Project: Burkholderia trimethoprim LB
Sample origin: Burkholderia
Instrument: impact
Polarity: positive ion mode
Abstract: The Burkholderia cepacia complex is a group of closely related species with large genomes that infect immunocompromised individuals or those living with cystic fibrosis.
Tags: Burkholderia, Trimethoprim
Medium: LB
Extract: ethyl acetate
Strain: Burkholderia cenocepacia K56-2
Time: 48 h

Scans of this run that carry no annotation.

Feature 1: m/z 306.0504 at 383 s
mz: 306.053, 291.075, 263.081, 260.048, 249.032, 231.022, 206.083, 203.027, 187.016, 141.011, 121.048, 120.044, 111.985, 92.049
INTENSITY: 251, 54, 223, 123, 106, 64, 85, 46, 44, 107, 67, 999, 97, 111

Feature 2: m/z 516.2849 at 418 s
mz: 287.139, 230.157, 229.154, 140.070, 112.075, 70.065
INTENSITY: 52, 122, 999, 275, 287, 241

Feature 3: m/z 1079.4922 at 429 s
mz: 1079.505, 553.255, 552.251, 551.247, 534.242, 533.237, 438.162, 283.108, 255.113, 251.137
INTENSITY: 331, 50, 285, 999, 40, 118, 21, 22, 22, 52

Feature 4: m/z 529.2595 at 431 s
mz: 511.254, 493.247, 381.162, 380.159, 284.109, 283.107, 256.116, 255.112, 230.157, 229.154, 228.120, 227.117, 130.064, 70.065
INTENSITY: 55, 23, 55, 220, 83, 560, 128, 865, 25, 212, 143, 999, 126, 75

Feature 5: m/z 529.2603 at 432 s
mz: 512.259, 511.256, 493.243, 381.161, 380.159, 284.110, 283.107, 256.115, 255.112, 229.154, 228.120, 227.117, 130.064, 70.065
INTENSITY: 21, 75, 24, 52, 215, 96, 525, 122, 801, 210, 130, 999, 110, 101

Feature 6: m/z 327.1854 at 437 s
mz: 284.048, 273.033, 187.017, 144.044, 141.011, 116.071, 111.984, 70.065
INTENSITY: 137, 49, 75, 999, 157, 182, 124, 43

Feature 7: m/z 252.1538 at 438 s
mz: 252.156, 250.111, 237.065, 227.081, 209.071, 184.043, 183.051, 182.049, 181.076, 165.022, 154.065, 144.044, 134.045
INTENSITY: 999, 163, 90, 115, 164, 27, 64, 285, 256, 38, 56, 35, 159

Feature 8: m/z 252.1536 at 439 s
mz: 252.156, 250.112, 237.065, 227.082, 209.071, 183.053, 182.049, 181.075, 154.065, 134.045
INTENSITY: 999, 82, 174, 215, 230, 40, 212, 415, 58, 76

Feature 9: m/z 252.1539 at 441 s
mz: 252.156, 250.112, 237.065, 227.081, 209.070, 182.049, 181.075, 154.064, 135.092, 134.046
INTENSITY: 771, 105, 646, 559, 729, 183, 999, 182, 55, 82

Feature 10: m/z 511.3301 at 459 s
mz: 269.155, 268.151, 267.175, 266.172
INTENSITY: 23, 392, 180, 999

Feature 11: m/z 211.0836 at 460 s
mz: 211.086, 194.078, 193.075, 192.068, 185.070, 170.079, 169.075, 168.066, 167.060, 166.064, 142.064, 140.049, 115.054
INTENSITY: 999, 63, 435, 34, 17, 59, 500, 34, 105, 23, 18, 22, 34

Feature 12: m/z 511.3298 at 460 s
mz: 268.151, 267.175, 266.172
INTENSITY: 235, 181, 999

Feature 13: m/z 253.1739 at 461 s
mz: 253.176, 251.125, 237.064, 207.111, 181.075, 122.023
INTENSITY: 999, 87, 60, 188, 83, 55

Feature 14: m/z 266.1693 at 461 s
mz: 266.172, 148.038, 134.095, 120.044, 118.064
INTENSITY: 999, 141, 25, 144, 34

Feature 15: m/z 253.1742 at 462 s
mz: 253.176, 251.126, 207.112, 122.024, 86.096
INTENSITY: 999, 51, 180, 45, 52

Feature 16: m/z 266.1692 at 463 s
mz: 266.172, 247.142, 152.106, 149.044, 148.039, 134.097, 120.044, 118.064
INTENSITY: 999, 53, 53, 37, 261, 68, 325, 84

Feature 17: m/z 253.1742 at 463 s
mz: 253.177, 251.123, 207.113, 139.049, 86.097
INTENSITY: 999, 53, 169, 39, 31

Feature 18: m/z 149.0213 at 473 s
mz: 149.023, 121.028, 93.034
INTENSITY: 999, 205, 52

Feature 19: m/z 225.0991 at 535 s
mz: 225.102, 208.093, 207.090, 206.083, 169.075, 99.091, 91.054
INTENSITY: 999, 46, 380, 569, 285, 52, 104

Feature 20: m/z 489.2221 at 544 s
mz: 489.229, 369.173, 249.112, 121.064, 119.049, 106.073, 105.070, 83.050, 79.054
INTENSITY: 35, 35, 105, 47, 110, 79, 999, 25, 26

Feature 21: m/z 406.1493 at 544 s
mz: 406.152, 346.124, 286.095, 226.066, 185.011, 144.025, 124.990, 121.064, 119.048, 106.073, 105.069
INTENSITY: 90, 267, 389, 133, 87, 87, 92, 313, 76, 88, 999

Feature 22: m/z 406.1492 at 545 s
mz: 406.151, 346.124, 286.095, 267.124, 226.066, 185.011, 153.031, 144.024, 124.990, 121.064, 119.050, 106.073, 105.069, 98.976
INTENSITY: 84, 389, 392, 72, 72, 88, 105, 85, 109, 284, 85, 109, 999, 94

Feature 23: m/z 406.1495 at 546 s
mz: 387.181, 346.125, 286.096, 267.122, 226.066, 203.023, 185.011, 153.031, 147.065, 144.024, 124.991, 121.064, 120.053, 119.085, 119.049, 111.045, 106.073, 105.069, 98.975, 93.070
INTENSITY: 97, 401, 547, 74, 109, 65, 96, 109, 100, 87, 124, 307, 70, 59, 125, 74, 140, 999, 91, 74

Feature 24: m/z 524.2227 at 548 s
mz: 387.179, 308.137, 267.123, 138.055, 121.064, 120.043, 106.073, 105.070, 93.070
INTENSITY: 213, 43, 116, 92, 324, 69, 76, 999, 56

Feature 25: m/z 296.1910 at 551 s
mz: 296.194, 267.198, 266.196, 234.181, 224.144, 223.141, 212.121, 211.117, 194.114, 180.132, 179.127, 150.089, 149.023, 136.073, 122.057, 110.058, 109.049, 108.042, 95.034
INTENSITY: 492, 54, 389, 49, 87, 963, 61, 621, 80, 108, 999, 80, 153, 43, 269, 108, 78, 319, 327

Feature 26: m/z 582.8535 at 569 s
mz: 582.858, 405.240, 404.740, 404.238, 396.735, 396.234, 395.734, 395.232, 376.258
INTENSITY: 721, 79, 288, 649, 25, 104, 488, 999, 63

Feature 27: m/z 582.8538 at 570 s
mz: 582.858, 405.240, 404.739, 404.238, 396.235, 395.733, 395.232, 376.258
INTENSITY: 616, 82, 270, 638, 148, 491, 999, 70

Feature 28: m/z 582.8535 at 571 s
mz: 582.858, 405.241, 404.739, 404.238, 397.232, 396.736, 396.235, 395.733, 395.232, 376.259
INTENSITY: 677, 72, 290, 531, 23, 29, 134, 512, 999, 46

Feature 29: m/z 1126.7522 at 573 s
mz: 753.514, 752.514, 751.510, 394.269, 378.266, 377.262, 376.259
INTENSITY: 21, 106, 236, 36, 23, 213, 999

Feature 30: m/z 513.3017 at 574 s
mz: 394.271, 377.260, 376.259, 302.185, 293.187, 292.201, 258.204, 209.128
INTENSITY: 38, 224, 999, 124, 62, 51, 29, 41

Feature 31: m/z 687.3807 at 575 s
mz: 433.221, 432.216, 415.209, 414.206, 399.244, 398.241, 377.262, 376.259, 313.136, 312.133, 267.131, 266.128, 213.066, 195.055
INTENSITY: 26, 150, 48, 206, 57, 250, 28, 112, 166, 999, 131, 786, 41, 30

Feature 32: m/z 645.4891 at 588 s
mz: 645.495, 377.262, 376.259, 271.245, 270.241, 224.236
INTENSITY: 103, 248, 999, 41, 77, 81

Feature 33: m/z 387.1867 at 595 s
mz: 387.192, 332.134, 331.130, 275.066, 267.122, 231.078, 227.046, 176.019, 175.015, 147.117, 120.051, 119.049, 105.070, 101.060, 91.054, 83.049, 71.050
INTENSITY: 589, 111, 785, 51, 49, 50, 56, 76, 999, 48, 41, 419, 74, 52, 42, 79, 26

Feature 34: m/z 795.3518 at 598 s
mz: 795.360, 411.189, 410.177, 409.174
INTENSITY: 119, 37, 185, 999

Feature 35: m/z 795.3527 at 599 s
mz: 795.357, 411.189, 410.177, 409.174
INTENSITY: 138, 39, 206, 999

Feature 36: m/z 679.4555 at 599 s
mz: 679.459, 409.175, 331.128
INTENSITY: 999, 303, 55

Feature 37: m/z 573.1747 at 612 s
mz: 573.179, 495.132, 455.102, 417.084, 378.057, 377.055, 337.024, 260.993, 215.047, 120.089, 119.085, 91.054, 83.049
INTENSITY: 522, 76, 97, 26, 24, 137, 35, 37, 25, 94, 999, 312, 39

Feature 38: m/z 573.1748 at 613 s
mz: 573.180, 496.138, 495.135, 476.310, 456.105, 455.101, 417.086, 377.054, 337.022, 260.994, 197.035, 163.015, 120.089, 119.085, 91.054, 83.049
INTENSITY: 527, 20, 91, 48, 23, 109, 28, 131, 30, 31, 31, 27, 98, 999, 316, 25

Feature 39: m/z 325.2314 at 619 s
mz: 325.234, 281.147, 280.144, 268.263, 262.135, 213.065, 212.082, 195.055, 194.071, 186.073, 185.070, 168.063, 167.060, 100.076, 95.085, 81.070
INTENSITY: 327, 63, 526, 290, 45, 202, 40, 144, 38, 91, 780, 73, 999, 43, 35, 36

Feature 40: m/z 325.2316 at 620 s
mz: 325.234, 281.147, 280.144, 268.262, 262.133, 213.065, 195.055, 194.070, 186.075, 185.071, 168.063, 167.060, 140.049
INTENSITY: 296, 84, 503, 190, 30, 174, 158, 34, 68, 732, 108, 999, 30

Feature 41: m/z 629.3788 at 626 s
mz: 348.130, 347.136, 346.133, 285.262, 284.258, 239.256, 238.252, 109.101, 95.085, 81.069
INTENSITY: 62, 27, 121, 123, 999, 76, 598, 33, 41, 23

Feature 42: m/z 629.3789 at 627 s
mz: 348.130, 347.136, 346.134, 285.261, 284.258, 239.256, 238.252, 109.101, 95.086, 83.085, 81.070
INTENSITY: 57, 21, 132, 147, 999, 86, 580, 35, 45, 23, 20

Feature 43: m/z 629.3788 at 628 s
mz: 348.130, 347.137, 346.133, 285.261, 284.258, 239.256, 238.252, 123.116, 109.100, 95.085, 83.085, 81.070
INTENSITY: 61, 25, 139, 138, 999, 101, 665, 23, 42, 45, 21, 27

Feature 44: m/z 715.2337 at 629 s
mz: 715.239, 388.123, 386.125, 370.112, 369.119, 368.115, 335.140, 334.135, 333.142, 332.139, 296.161, 276.074, 275.069, 274.177, 233.174, 218.117, 175.132, 117.091
INTENSITY: 85, 39, 57, 246, 79, 322, 48, 299, 194, 999, 86, 58, 86, 52, 53, 40, 71, 99

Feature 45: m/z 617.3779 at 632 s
mz: 348.130, 347.138, 346.133, 273.261, 272.258, 227.255, 226.252
INTENSITY: 58, 29, 171, 131, 918, 121, 999

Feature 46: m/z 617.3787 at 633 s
mz: 348.131, 347.136, 346.134, 273.261, 272.257, 227.255, 226.252
INTENSITY: 53, 32, 123, 138, 896, 129, 999

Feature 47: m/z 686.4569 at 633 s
mz: 416.214, 415.211, 281.138, 273.261, 272.258, 227.256, 226.252, 147.064, 136.083, 135.080, 133.064, 129.055, 120.088, 119.085, 111.043, 107.086, 69.033
INTENSITY: 100, 400, 82, 30, 200, 46, 375, 30, 27, 333, 24, 34, 97, 999, 31, 38, 23

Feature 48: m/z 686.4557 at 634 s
mz: 416.215, 415.212, 281.138, 273.263, 272.257, 227.257, 226.253, 147.065, 136.084, 135.080, 133.064, 129.054, 120.089, 119.085, 107.085
INTENSITY: 112, 450, 91, 35, 225, 43, 308, 32, 26, 294, 21, 44, 92, 999, 45

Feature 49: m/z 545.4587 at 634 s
mz: 273.262, 272.258, 244.215, 227.256, 226.253, 157.146, 86.059
INTENSITY: 170, 905, 206, 208, 999, 64, 39

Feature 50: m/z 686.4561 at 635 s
mz: 416.214, 415.210, 281.138, 273.263, 272.258, 227.255, 226.253, 147.064, 136.084, 135.080, 129.054, 120.089, 119.085, 111.044, 107.085
INTENSITY: 93, 380, 79, 36, 182, 49, 282, 21, 30, 318, 40, 87, 999, 24, 45

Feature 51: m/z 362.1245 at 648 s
mz: 362.128, 184.015, 164.106, 146.060
INTENSITY: 999, 79, 211, 55
